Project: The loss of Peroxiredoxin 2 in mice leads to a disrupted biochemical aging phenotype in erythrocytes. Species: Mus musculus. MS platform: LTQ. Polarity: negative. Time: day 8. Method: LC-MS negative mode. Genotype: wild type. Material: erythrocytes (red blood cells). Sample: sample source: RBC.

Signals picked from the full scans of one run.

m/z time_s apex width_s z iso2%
432.7 395 1.2e3 4 - -
286.4 395 2.8e3 15 - -
295.2 395 2.3e3 4 1 -
251.4 395 1.7e3 7 - -
339.4 395 1.2e3 4 - -
258.3 396 1.2e3 4 - -
245.2 396 3.6e3 11 - -
351.2 396 3.2e3 11 - -
296.9 397 2.3e3 3 - -
379.2 397 1.2e3 3 - -
228.2 397 3.4e3 4 - -
303.3 397 1.7e3 4 - -
363.6 397 1.7e3 2 - -
272.3 397 1.2e3 14 - -
329.6 397 1.0e3 8 - -
380.2 398 9.8e2 4 - -
373.1 398 1.9e3 9 - -
492.6 398 1.2e3 1 - -
325.0 398 9.8e2 6 - -
266.6 399 1.3e3 6 - -
362.7 399 1.1e3 3 - -
429.8 399 9.9e2 3 - -
228.4 399 3.5e3 4 - -
314.4 399 1.5e3 12 - -
332.6 399 1.1e3 8 - -
263.0 400 1.0e3 10 - -
372.5 400 1.7e3 10 - -
313.4 400 1.3e3 9 - -
245.4 401 3.0e3 6 - -
288.2 401 1.5e3 9 - -
380.0 402 1.0e3 5 - -
315.7 403 1.6e3 7 - -
310.8 403 1.0e3 4 - -
260.0 404 1.5e3 14 - -
374.2 404 1.1e3 6 - -
350.3 404 9.8e2 7 - -
276.0 407 1.0e3 14 - -
120.3 408 5.6e3 4 - -
188.2 408 2.9e3 2 - -
222.3 408 2.6e3 5 - -
274.9 408 2.4e3 10 - -
221.3 408 1.8e3 2 - -
289.0 408 1.3e3 3 - -
309.2 408 1.2e3 3 - -
312.9 408 1.2e3 5 - -
324.6 408 1.1e3 3 - -
228.2 408 3.0e3 11 - -
329.4 408 1.2e3 3 - -
315.2 409 1.6e3 4 - -
278.3 409 1.1e3 11 - -
282.6 409 3.0e3 5 - -
248.2 409 1.1e3 15 - -
238.4 409 1.1e3 5 - -
303.1 409 9.6e2 4 - -
224.1 410 1.5e3 5 - -
273.0 410 1.7e3 10 - -
313.9 410 1.2e3 10 - -
258.4 411 2.0e3 5 - -
274.2 411 1.9e3 10 - -
311.4 411 1.3e3 7 - -
266.7 412 2.0e3 1 - -
363.0 412 1.4e3 3 - -
240.2 412 1.4e3 5 - -
338.5 412 1.2e3 8 - -
328.9 412 1.9e3 3 - -
372.8 412 1.7e3 3 - -
410.3 414 9.6e2 3 - -
280.5 414 1.2e3 8 - -
314.6 415 1.6e3 8 - -
264.2 415 1.1e3 17 - -
272.2 416 1.3e3 5 - -
237.1 416 1.3e3 18 - -
303.0 416 1.3e3 8 1 -
311.0 417 1.2e3 3 - -
350.1 417 1.1e3 9 - -
100.2 417 7.4e3 2 - -
282.3 417 1.4e3 6 - -
298.4 417 1.4e3 2 - -
315.4 417 1.2e3 2 - -
310.4 417 1.1e3 8 - -
350.5 417 1.0e3 5 - -
407.1 417 1.0e3 5 - -
120.3 418 4.2e3 8 - -
313.1 418 1.1e3 5 - -
379.4 419 1.0e3 10 - -
328.5 419 1.5e3 7 - -
327.1 419 1.2e3 3 - -
352.1 420 9.8e2 5 - -
111.3 421 2.7e3 4 - -
363.0 421 1.6e3 3 - -
250.4 421 2.0e3 3 - -
329.6 422 1.2e3 5 - -
350.4 422 1.0e3 5 - -
228.4 423 2.7e3 11 - -
272.6 423 2.2e3 3 - -
274.1 423 1.7e3 6 - -
379.7 423 1.2e3 5 - -
328.7 423 1.2e3 10 - -
363.4 424 1.7e3 7 - -
338.2 426 1.2e3 5 - -
266.2 428 1.3e3 5 - -
313.3 428 9.5e2 5 - -
378.8 429 1.3e3 9 - -
326.7 429 1.0e3 4 - -
245.0 429 2.8e3 6 - -
372.6 430 1.4e3 5 - -
293.2 430 1.1e3 4 - -
314.6 430 1.8e3 8 - -
298.8 431 1.1e3 5 - -
295.3 431 1.1e3 8 - -
272.9 432 1.5e3 13 - -
288.1 432 1.3e3 9 - -
332.6 432 1.0e3 9 - -
329.1 433 1.2e3 3 - -
111.2 433 2.6e3 3 - -
120.3 434 4.9e3 11 - -
222.5 434 2.6e3 8 - -
314.5 435 9.8e2 4 - -
263.1 435 1.1e3 4 - -
240.2 435 1.0e3 4 - -
236.2 437 1.0e3 18 - -
314.2 438 1.1e3 5 - -
338.9 438 1.0e3 10 - -
270.3 439 1.7e3 10 - -
258.4 439 1.5e3 11 - -
315.1 439 1.3e3 5 - -
362.9 440 1.0e3 2 - -
379.4 440 9.6e2 5 - -
328.9 441 1.2e3 7 - -
350.3 441 9.6e2 6 - -
120.4 441 4.3e3 8 - -
236.5 441 1.5e3 3 - -
332.6 441 9.6e2 6 - -
324.5 442 1.2e3 3 - -
298.5 442 1.2e3 4 - -
301.1 443 1.7e3 4 - -
363.5 443 1.7e3 5 - -
302.3 446 1.4e3 14 - -
239.9 446 1.0e3 2 - -
303.1 446 1.5e3 4 - -
